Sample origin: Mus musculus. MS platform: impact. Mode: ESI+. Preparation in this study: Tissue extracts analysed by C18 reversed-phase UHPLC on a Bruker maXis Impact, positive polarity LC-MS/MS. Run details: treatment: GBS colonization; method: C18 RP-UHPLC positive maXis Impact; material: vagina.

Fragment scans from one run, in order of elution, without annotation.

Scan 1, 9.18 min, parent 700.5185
81.068 2
121.100 2
123.118 2
125.000 2
146.980 3
184.072 100
185.075 4
266.280 2
279.269 3
311.255 7
311.292 11
312.259 2
312.297 9
313.271 2
337.270 30
338.270 6
339.286 3
364.257 6
514.453 10
515.461 4
559.507 2
560.503 2
638.447 8
639.450 4
697.526 4
697.649 5
698.530 2
698.642 2

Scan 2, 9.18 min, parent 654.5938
184.072 3
255.226 9
269.244 31
270.243 3
283.261 100
284.264 15
285.270 3
297.275 59
298.281 17
311.291 55
312.293 14
370.327 7
398.353 3
654.594 66

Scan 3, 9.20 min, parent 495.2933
184.066 1
242.281 1
493.555 1
495.294 100

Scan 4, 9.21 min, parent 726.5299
86.096 9
95.086 6
146.980 65
164.991 5
184.071 100
337.269 19
339.284 14
361.270 10
364.256 4
388.259 4
523.464 27
524.465 7
540.468 27
541.470 12
542.483 6
545.445 26
546.449 9
585.515 11
586.526 4
664.460 25
665.464 11
666.467 7
667.471 4
668.490 5
669.441 31
670.441 10
723.528 17
724.532 9

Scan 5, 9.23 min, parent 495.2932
184.072 1
492.538 1
495.293 100

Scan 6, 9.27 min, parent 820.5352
86.096 5
124.999 2
146.980 12
184.071 100
185.076 7
571.465 2
621.475 2
635.459 2
637.472 26
638.475 11
639.485 6
640.490 2
695.451 2
754.526 7
755.529 4
759.450 2
759.512 2
761.463 23
762.464 12
763.474 7
764.479 2
804.540 4
805.542 2
806.554 2
816.569 3
817.566 5
818.582 7
820.534 19

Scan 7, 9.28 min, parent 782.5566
86.095 4
124.999 2
146.980 28
164.991 2
184.071 100
185.075 6
575.496 7
576.499 3
577.510 4
578.515 1
597.478 13
598.480 5
599.492 6
600.497 3
721.467 14
722.470 6
723.482 8
724.487 3
779.521 2
780.022 2
780.540 23
782.557 20

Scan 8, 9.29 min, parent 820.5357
86.096 5
146.980 14
184.071 100
185.075 7
571.463 2
621.473 2
635.455 2
637.471 27
638.475 11
639.486 6
640.485 2
695.454 3
754.527 10
755.530 4
756.536 3
759.448 2
759.513 4
760.515 2
761.461 25
762.466 12
763.470 6
764.481 2
804.540 4
806.560 2
816.562 3
817.568 6
818.577 8
820.536 18

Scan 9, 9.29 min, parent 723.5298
86.096 11
109.100 8
146.980 63
164.007 12
184.071 87
185.075 8
279.266 13
337.270 46
339.285 23
361.269 17
363.286 41
364.258 9
390.274 11
523.465 15
540.468 100
541.472 36
542.473 12
545.448 14
585.516 19
586.513 8
664.459 83
665.408 11
665.460 46
666.469 16
669.435 19
679.458 20
680.459 9
723.528 61

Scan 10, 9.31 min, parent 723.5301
86.096 13
109.098 8
135.116 6
146.981 69
164.008 13
184.071 63
279.267 10
337.269 31
338.275 7
339.286 26
340.288 7
361.268 13
363.284 38
364.261 11
523.474 11
540.465 97
541.471 46
542.479 11
545.445 13
585.515 10
664.455 100
665.461 35
666.464 14
669.442 15
679.456 13
720.572 7
721.466 6
723.528 62

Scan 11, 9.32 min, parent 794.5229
86.096 6
146.980 16
184.072 100
185.075 6
609.475 3
611.456 21
612.461 9
613.468 4
615.486 2
621.476 3
651.527 8
652.535 3
653.535 3
733.494 5
734.501 3
735.447 24
736.450 10
737.451 5
739.481 2
745.475 2
754.522 3
780.542 7
781.544 3
782.555 2
791.168 2
791.564 4
792.574 8
794.519 13

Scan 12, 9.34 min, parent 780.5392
86.096 7
124.999 2
146.980 58
147.984 1
164.991 5
184.071 100
185.074 5
239.233 1
441.230 1
465.229 2
467.245 1
575.494 16
576.498 6
577.509 7
578.513 2
597.476 33
598.480 13
599.489 13
600.495 4
721.467 31
722.471 14
723.480 14
724.484 5
780.539 54

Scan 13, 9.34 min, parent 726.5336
86.095 13
109.099 6
146.980 53
164.990 6
184.071 100
337.269 17
338.274 8
339.284 18
340.286 5
361.269 7
363.284 30
364.255 8
364.286 7
523.463 11
540.466 69
541.471 28
542.478 7
545.444 12
585.515 8
664.459 55
665.459 26
666.465 11
667.457 5
669.435 17
670.437 7
723.529 34
724.535 20
726.533 6

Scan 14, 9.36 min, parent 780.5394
86.095 10
95.085 1
124.999 2
146.980 77
147.983 2
164.990 5
184.071 100
185.074 5
239.234 2
263.232 1
441.231 1
465.230 2
467.248 1
478.322 1
575.494 21
576.497 9
577.510 9
578.512 3
597.476 40
598.479 17
599.490 14
600.493 4
721.467 40
722.470 19
723.481 16
724.485 6
725.487 1
780.538 61

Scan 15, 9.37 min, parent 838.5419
86.095 3
124.998 2
146.981 7
184.071 100
185.075 8
207.994 2
262.047 4
651.517 4
652.525 4
652.589 2
653.531 2
655.480 23
656.480 9
657.501 3
775.512 2
776.508 2
776.585 2
779.470 22
780.475 12
781.482 4
782.496 2
834.577 3
835.587 7
835.647 2
836.536 2
836.595 4
836.640 3
838.543 24

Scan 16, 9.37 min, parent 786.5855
86.096 3
124.998 2
146.980 14
184.071 100
185.074 9
186.075 1
577.507 2
578.513 4
599.490 4
600.494 7
601.499 2
723.480 3
724.484 8
725.487 2
729.470 2
782.554 3
783.557 17
784.563 7
786.587 3

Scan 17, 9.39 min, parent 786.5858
86.095 3
124.998 2
146.980 16
147.983 1
184.071 100
185.074 8
186.077 1
577.507 3
578.513 4
599.489 3
600.495 6
601.499 1
723.481 3
724.485 7
725.491 2
729.473 3
782.552 3
783.559 15
784.566 7
786.587 2

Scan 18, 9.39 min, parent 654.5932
95.085 3
184.075 3
255.227 6
269.245 45
270.246 7
283.259 100
284.264 20
297.275 57
298.278 11
311.290 52
312.295 11
370.321 5
371.327 4
398.358 8
654.591 54

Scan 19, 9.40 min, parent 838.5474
86.095 3
124.999 1
146.980 9
184.071 100
185.075 7
207.994 2
262.045 2
651.522 5
652.525 3
652.592 2
653.535 2
655.482 13
656.478 6
657.490 2
721.463 1
775.511 3
776.516 2
776.587 2
777.581 2
779.470 16
780.477 7
781.488 3
782.481 1
834.586 3
835.591 4
836.523 2
836.600 4
838.544 17

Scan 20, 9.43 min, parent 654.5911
255.229 9
269.243 47
270.246 9
283.258 100
284.262 16
297.273 71
298.278 17
311.291 67
312.294 14
370.329 7
398.358 3
654.595 60

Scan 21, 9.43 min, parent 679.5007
184.071 25
283.260 7
284.266 2
297.274 22
298.272 2
309.276 3
311.233 2
311.290 28
312.291 5
367.239 8
398.350 3
423.269 4
535.502 3
654.766 2
677.365 2
677.449 12
677.574 2
679.501 100

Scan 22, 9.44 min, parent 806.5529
86.095 8
124.998 1
146.980 44
164.991 3
184.071 100
185.074 5
313.269 2
489.231 1
599.493 4
600.499 2
601.508 6
602.511 2
603.524 3
621.475 19
622.478 9
623.489 15
624.494 7
625.502 7
626.509 2
745.464 15
746.469 8
747.478 14
748.485 8
749.494 7
750.496 2
780.540 2
804.538 23
806.552 24

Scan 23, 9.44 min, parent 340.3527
88.075 13
184.070 3
340.352 100

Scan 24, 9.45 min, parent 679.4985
124.998 2
184.071 37
185.072 3
262.255 2
283.257 13
295.263 4
297.276 24
298.275 2
309.278 3
311.290 44
312.294 6
367.184 2
367.241 8
421.214 2
423.266 6
424.267 2
654.089 3
654.736 2
676.574 6
677.446 18
679.499 100

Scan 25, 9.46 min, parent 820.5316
86.095 4
146.980 11
164.990 2
184.071 100
185.073 9
505.229 2
635.489 3
637.469 21
638.475 8
639.480 5
641.500 3
695.453 3
754.522 8
755.524 4
759.514 6
760.512 3
761.461 21
762.465 12
763.473 6
764.492 2
765.491 2
779.460 2
780.540 3
806.548 3
816.557 4
817.565 9
818.572 12
820.533 17

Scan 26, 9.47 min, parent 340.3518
88.075 15
338.337 3
340.353 100

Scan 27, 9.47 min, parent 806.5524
86.096 8
124.998 2
146.980 55
147.984 2
164.990 5
184.071 100
185.074 5
313.269 2
599.493 5
600.496 2
601.510 10
602.512 5
603.522 4
621.475 21
622.477 10
623.489 23
624.492 11
625.503 9
626.507 3
745.464 17
746.466 8
747.480 26
748.482 12
749.495 11
750.495 3
780.538 2
804.538 23
806.552 43

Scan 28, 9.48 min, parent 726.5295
86.095 9
95.084 4
109.100 4
146.980 28
184.071 100
266.281 4
279.266 7
337.268 13
339.286 9
361.268 6
363.284 69
364.256 13
364.288 16
523.466 11
540.466 31
541.408 5
541.470 16
542.480 7
545.446 8
585.515 8
664.455 24
665.456 13
666.470 7
667.452 8
669.433 13
723.521 21
724.534 11
726.533 9

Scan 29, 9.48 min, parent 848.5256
86.095 8
146.980 50
184.070 61
575.496 11
597.477 29
598.479 8
599.495 6
661.469 5
663.485 21
664.484 12
665.496 11
667.512 6
721.467 32
722.469 16
723.480 12
780.539 100
781.543 50
782.549 38
783.562 12
786.464 6
787.476 27
788.481 9
789.490 11
790.493 8
845.051 5
845.539 6
845.599 6
846.543 21

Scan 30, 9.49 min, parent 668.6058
283.259 98
284.263 22
285.266 2
311.289 100
312.293 22
313.296 3
335.215 3
391.240 2
668.607 45
